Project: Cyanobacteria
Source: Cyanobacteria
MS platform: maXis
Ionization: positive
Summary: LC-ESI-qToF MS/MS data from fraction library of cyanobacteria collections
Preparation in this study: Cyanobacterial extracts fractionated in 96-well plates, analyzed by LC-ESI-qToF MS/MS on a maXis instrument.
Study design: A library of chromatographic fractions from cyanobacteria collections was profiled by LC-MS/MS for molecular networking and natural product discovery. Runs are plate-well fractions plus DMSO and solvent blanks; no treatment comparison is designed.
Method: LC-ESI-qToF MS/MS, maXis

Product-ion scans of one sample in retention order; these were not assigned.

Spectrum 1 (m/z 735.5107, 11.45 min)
Major (30-100%) | 735.5056
Moderate (10-30%) | 467.2632; 509.3109
Minor (0-10%) | 152.0297; 159.0737; 210.1971; 226.9501; 244.0826; 252.9139; 283.2275; 325.2737; 326.2762; 362.9237; 430.9138; 468.2681; 487.3316; 495.1890; 509.4041; 510.3121; 511.3182; 698.9957; 733.5244

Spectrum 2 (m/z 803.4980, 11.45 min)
Major (30-100%) | 735.5027; 736.5110
Moderate (10-30%) | 226.9523; 737.5021; 757.4976
Minor (0-10%) | 90.9744; 137.0630; 160.9720; 299.0692; 300.6826; 313.2207; 353.1977; 360.9485; 410.1912; 420.3627; 430.9111; 467.1772; 467.2614; 498.8997; 509.3081; 528.8566; 664.9468

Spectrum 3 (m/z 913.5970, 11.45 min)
Major (30-100%) | 913.5919
Moderate (10-30%) | 556.2330; 571.4641; 659.3651; 735.5015; 909.6454
Minor (0-10%) | 226.9495; 268.9543; 312.2704; 322.8531; 459.3468; 498.9060; 506.8290; 507.2548; 522.6140; 540.9160; 657.3574; 702.8701; 751.5415; 812.6140; 873.4307; 909.7142

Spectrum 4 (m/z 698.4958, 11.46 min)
Major (30-100%) | 226.9516; 698.4910
Moderate (10-30%) | 158.9623; 362.9295; 430.9138; 442.2967; 498.9043; 515.8116; 566.8873; 567.3608; 669.4536; 695.4390; 695.4973; 696.5214
Minor (0-10%) | 227.9594; 248.1352; 272.1920; 342.8798; 495.2599; 538.2670; 552.8492; 696.6974

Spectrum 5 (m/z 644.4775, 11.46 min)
Major (30-100%) | 390.2467
Moderate (10-30%) | 301.1728; 358.2150; 372.2352; 391.2506; 640.9393; 641.9357
Minor (0-10%) | 145.0977; 167.0507; 181.0907; 187.1505; 188.0828; 205.1066; 224.0876; 264.2715; 272.1591; 442.3093; 479.9316; 493.3660; 642.5029; 642.9180; 642.9711

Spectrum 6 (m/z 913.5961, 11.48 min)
Major (30-100%) | 913.5826
Minor (0-10%) | 105.0654; 132.0921; 226.9512; 242.8586; 268.9733; 270.9779; 341.2742; 362.9193; 420.8557; 430.9167; 442.2581; 450.3180; 495.3094; 573.4867; 631.2531; 657.3586; 658.3539; 659.3596; 771.7521; 783.4376; 909.6375

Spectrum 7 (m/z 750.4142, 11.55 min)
Major (30-100%) | 709.3769; 710.3832; 711.3756
Moderate (10-30%) | 712.3798
Minor (0-10%) | 68.9445; 176.0234; 226.9532; 330.3156; 331.1499; 385.1562; 535.3215; 664.4601; 669.9607; 693.3481; 694.3466; 695.3381; 709.5823; 713.3850; 746.8354; 747.8538; 748.5368; 750.4045

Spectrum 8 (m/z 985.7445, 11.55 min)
Major (30-100%) | 226.9500; 430.9122; 731.4992; 783.4245; 784.4296
Moderate (10-30%) | 146.1145; 227.9489; 238.2170; 345.0146; 362.9719; 416.9678; 465.0386; 480.2380; 533.2468; 583.8971; 602.3685; 612.2068; 818.7132; 824.6463; 850.6929; 914.6024; 982.5040

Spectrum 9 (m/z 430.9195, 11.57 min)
Major (30-100%) | 226.9512
Moderate (10-30%) | 158.9647; 227.9549; 294.9407; 316.0994; 429.2892
Minor (0-10%) | 106.0731; 127.1072; 155.0596; 205.0996; 252.8648; 311.2985; 317.1406; 320.8516; 329.1249; 363.2640; 365.1441; 371.1622; 389.1781; 393.2326; 393.3234; 429.1811

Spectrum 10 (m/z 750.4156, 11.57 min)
Major (30-100%) | 709.3771; 710.3808; 711.3772; 712.3797
Moderate (10-30%) | 226.9485
Minor (0-10%) | 189.1695; 311.9238; 331.1500; 392.2426; 556.7552; 558.5412; 603.7518; 693.3652; 693.4336; 694.3411; 698.4509; 706.8707; 709.3015; 713.3813; 746.8317; 747.7496; 750.4045

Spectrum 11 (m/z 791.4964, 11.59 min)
Major (30-100%) | 723.5007; 724.5018
Moderate (10-30%) | 226.9510; 495.2940; 725.5019
Minor (0-10%) | 125.1294; 189.1177; 318.8836; 362.9217; 429.3842; 469.2768; 490.2474; 496.2917; 517.2609; 521.4472; 722.6393; 729.5123; 745.4626; 788.6906; 789.2079; 789.4375; 791.4951

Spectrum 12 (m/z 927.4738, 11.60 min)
Major (30-100%) | 723.5015; 724.5033
Moderate (10-30%) | 226.9483; 311.2579; 494.5575; 495.3007; 496.2983; 509.2691; 510.2867; 529.3620; 552.2728; 783.4597; 881.4496; 882.4597; 924.6341; 925.7253
Minor (0-10%) | 158.9653; 320.8734; 362.9198; 390.2354; 449.2993; 871.5668

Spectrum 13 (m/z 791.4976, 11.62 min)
Major (30-100%) | 723.4980; 724.5031
Moderate (10-30%) | 725.5058
Minor (0-10%) | 215.1185; 216.9204; 226.9458; 232.0908; 241.0734; 281.0585; 370.2896; 401.2702; 433.8019; 495.2918; 495.5726; 722.6409; 729.5345; 745.4955; 747.4771; 787.5010; 787.7059; 789.6992; 791.4999

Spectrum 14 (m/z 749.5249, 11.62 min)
Major (30-100%) | 495.2916; 709.3802; 710.3786; 749.5179
Moderate (10-30%) | 711.3793; 712.3762
Minor (0-10%) | 155.0663; 226.9517; 237.2189; 311.2589; 333.2621; 362.9237; 391.2550; 435.2913; 473.3187; 495.3732; 496.2943; 592.2822; 693.3527; 694.3483; 746.8536; 747.8367

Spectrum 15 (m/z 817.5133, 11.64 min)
Major (30-100%) | 749.5164; 750.5200
Moderate (10-30%) | 495.2955; 751.5217
Minor (0-10%) | 109.0248; 167.0681; 203.0531; 270.9762; 299.0701; 362.9351; 485.2244; 496.2963; 566.9086; 752.5289; 771.4964; 772.4880; 814.5745; 814.7056; 815.0734; 815.5153; 815.5650; 817.5088

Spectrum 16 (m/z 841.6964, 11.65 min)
Major (30-100%) | 839.6737; 841.6885
Moderate (10-30%) | 226.9497; 291.1953; 362.9243; 430.9164; 566.8916; 583.4260; 585.4463; 586.4498; 702.8621; 837.5392
Minor (0-10%) | 95.9453; 252.8814; 281.1587; 375.2580; 537.9050; 603.4650; 634.8768; 703.7807; 770.8536; 838.5928

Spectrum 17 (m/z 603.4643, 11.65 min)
Major (30-100%) | 603.4576
Moderate (10-30%) | 226.9507; 601.3371; 601.5390
Minor (0-10%) | 106.0652; 138.1364; 162.0109; 218.1151; 262.1528; 291.1979; 303.2373; 330.2462; 367.2322; 465.4350; 482.2697; 499.8973; 502.5217; 515.4573; 543.4629; 554.7441; 601.4166; 601.7551

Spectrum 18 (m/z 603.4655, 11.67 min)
Major (30-100%) | 122.1002; 135.0425; 151.1050; 173.0863; 181.0841; 280.1775; 284.2934; 291.1938; 292.1897; 303.2363; 347.2177; 430.9163; 499.9981; 502.5163; 555.0190; 570.3524; 599.8751; 600.3718; 600.8699; 601.3765; 601.4764; 601.5267

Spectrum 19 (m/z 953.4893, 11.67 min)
Major (30-100%) | 613.2650; 673.2836; 749.5126; 750.5171; 907.4716; 951.5792
Moderate (10-30%) | 226.9493; 535.2827; 570.2905; 585.2629; 586.2682; 614.2740; 655.2744; 656.2758; 674.2941; 751.5276; 908.4600; 909.4815; 933.5574; 934.5444; 951.7216
Minor (0-10%) | 158.9648

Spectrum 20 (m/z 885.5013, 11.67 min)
Major (30-100%) | 749.5145; 750.5162
Moderate (10-30%) | 495.2906; 751.5202
Minor (0-10%) | 158.9627; 180.1106; 226.9547; 339.1949; 341.3058; 375.2183; 405.2896; 477.1725; 496.2950; 498.2996; 559.3645; 609.2714; 611.2632; 749.6103; 752.5197; 754.3927; 882.7839; 883.7061

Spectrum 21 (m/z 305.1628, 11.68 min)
Major (30-100%) | 305.1594
Moderate (10-30%) | 303.1061; 303.1350
Minor (0-10%) | 122.0978; 235.1076; 247.1252; 303.1878

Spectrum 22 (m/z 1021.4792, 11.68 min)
Major (30-100%) | 749.5148; 750.5186
Moderate (10-30%) | 226.9522; 495.2926; 535.2748; 723.5189; 771.5012; 977.4513
Minor (0-10%) | 116.9823; 299.1227; 446.2328; 498.8995; 551.4333; 609.4572; 640.9550; 686.7499; 751.5193; 761.0818; 773.4819; 975.4806; 976.4520; 1017.7617

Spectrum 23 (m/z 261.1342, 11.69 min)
Major (30-100%) | 261.1330
Moderate (10-30%) | 243.2342; 259.2806
Minor (0-10%) | 188.9832; 190.9786; 219.8768; 259.1167; 259.1377

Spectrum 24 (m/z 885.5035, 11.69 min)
Major (30-100%) | 749.5192; 750.5215
Moderate (10-30%) | 226.9548; 495.2923; 751.5229
Minor (0-10%) | 190.0666; 263.2046; 372.9108; 381.3168; 396.2597; 475.3379; 496.2921; 550.2451; 567.2891; 575.2643; 595.3632; 609.2706; 613.4813; 752.5381; 815.5431; 882.5831; 883.6937

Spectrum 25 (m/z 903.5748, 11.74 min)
Major (30-100%) | 226.9522
Moderate (10-30%) | 362.9243; 430.9091; 498.8937; 519.2448; 520.2435; 521.2421; 578.2745; 605.2286; 634.8779; 662.2866; 770.8419; 838.8552; 903.5621
Minor (0-10%) | 253.0642; 257.0659; 489.2119; 566.9103; 661.2969; 702.8528; 835.4515; 885.5524

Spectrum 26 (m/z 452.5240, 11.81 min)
Major (30-100%) | 452.5201
Minor (0-10%) | 158.9679; 178.9915; 201.0536; 214.2617; 217.0969; 228.2748; 338.4055; 343.2924; 370.6967; 384.2723; 385.2014; 386.1786; 405.0796; 406.1177; 413.0091; 413.1992; 418.2350; 450.2087; 450.5015

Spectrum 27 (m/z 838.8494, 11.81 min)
Major (30-100%) | 226.9523; 702.8658
Moderate (10-30%) | 158.9623; 194.0660; 291.1938; 292.1932; 362.9291; 430.9146; 566.8901; 585.4468; 634.8770
Minor (0-10%) | 159.9660; 168.9802; 175.1436; 180.0475; 218.1186; 242.9271; 338.1127; 522.5908; 703.8749; 770.8564; 780.3911

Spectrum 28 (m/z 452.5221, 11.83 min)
Major (30-100%) | 452.5185
Minor (0-10%) | 158.9604; 163.7943; 164.9195; 226.9533; 228.2264; 229.2769; 274.1452; 274.7981; 318.1528; 332.9102; 335.1144; 337.8524; 340.3482; 371.1599; 385.1891; 405.1752; 413.2684; 415.3537; 436.4818; 448.4024; 449.2752

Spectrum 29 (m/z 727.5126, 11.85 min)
Major (30-100%) | 727.5045
Moderate (10-30%) | 158.9622; 226.9510; 685.4347; 686.4336; 723.6002; 724.6025; 725.6180
Minor (0-10%) | 216.9177; 217.1230; 388.8303; 397.2264; 430.9235; 439.2872; 441.3507; 484.5107; 488.8791; 658.3822; 662.0283; 685.4860; 722.1146; 724.5048

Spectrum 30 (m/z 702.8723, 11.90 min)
Major (30-100%) | 226.9509; 362.9254; 430.9149
Moderate (10-30%) | 158.9651; 431.9179; 498.9006; 566.8898; 568.9016; 637.4127; 698.9857; 699.4891; 700.4811
Minor (0-10%) | 148.1067; 159.9672; 187.1447; 284.8286; 294.9404; 295.9521; 563.6824; 567.9008; 634.8774; 702.8705
